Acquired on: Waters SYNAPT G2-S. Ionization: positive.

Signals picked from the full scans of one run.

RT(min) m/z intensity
11.23 928.777 2.6e3
11.23 343.310 2.6e3
11.23 565.352 1.5e3
11.25 920.858 7.3e3
11.25 894.841 5.0e3
11.25 659.980 1.9e3
11.25 415.035 1.8e3
11.25 325.212 1.6e3
11.27 934.873 8.6e3
11.27 946.874 4.0e3
11.27 961.894 3.0e3
11.27 898.734 2.6e3
11.27 953.789 2.5e3
11.27 884.758 2.4e3
11.29 504.106 2.0e3
11.29 691.655 1.9e3
11.30 908.855 5.7e3
11.30 649.610 4.9e3
11.30 780.268 3.2e3
11.32 539.161 3.7e3
11.32 689.641 2.2e3
11.32 802.638 1.7e3
11.34 662.612 2.2e3
11.35 978.751 2.0e3
11.35 837.233 1.8e3
11.35 735.517 1.5e3
11.37 675.625 2.8e3
11.37 916.776 1.7e3
11.37 441.296 1.6e3
11.39 760.461 1.7e3
11.39 654.602 1.7e3
11.39 936.565 1.6e3
11.41 902.759 2.3e3
11.41 634.449 1.8e3
11.42 612.553 1.7e3
11.42 725.517 1.6e3
11.42 980.589 1.4e3
11.44 926.760 1.6e3
11.44 468.386 1.5e3
11.50 949.893 2.1e3
11.52 314.277 1.5e3
11.52 855.165 1.5e3
11.54 705.494 2.4e3
11.54 678.643 1.5e3
11.54 527.397 1.4e3
11.54 371.227 1.3e3
11.55 950.902 1.5e3
11.57 943.800 2.4e3
11.57 728.585 1.5e3
11.59 686.550 1.6e3
11.59 489.315 1.6e3
11.59 674.502 1.4e3
11.59 445.289 1.3e3
11.59 725.515 1.3e3
11.59 666.635 1.2e3
11.61 816.634 2.3e3
11.61 719.519 2.0e3
11.61 790.634 1.5e3
11.61 623.450 1.4e3
11.61 405.223 1.3e3
11.62 747.533 1.9e3
11.62 217.104 1.3e3
11.62 654.599 1.3e3
11.64 856.671 1.7e3
11.64 548.472 1.3e3
11.64 202.180 1.1e3
11.67 432.278 1.3e3
11.67 984.835 1.3e3
11.67 463.264 1.2e3
11.67 1024.614 1.2e3
11.69 772.609 1.4e3
11.69 1036.767 1.4e3
11.74 631.110 1.4e3
11.76 929.181 1.2e3
11.76 856.722 1.2e3
11.78 761.566 1.3e3
11.78 242.282 1.2e3
11.78 911.251 1.1e3
11.79 969.647 9.2e2
11.81 997.842 1.4e3
11.81 611.352 1.3e3
11.81 388.252 1.2e3
11.81 488.305 1.1e3
11.86 623.449 1.3e3
11.89 634.445 1.6e3
11.91 749.522 1.8e3
11.91 950.900 1.3e3
11.93 920.686 1.3e3
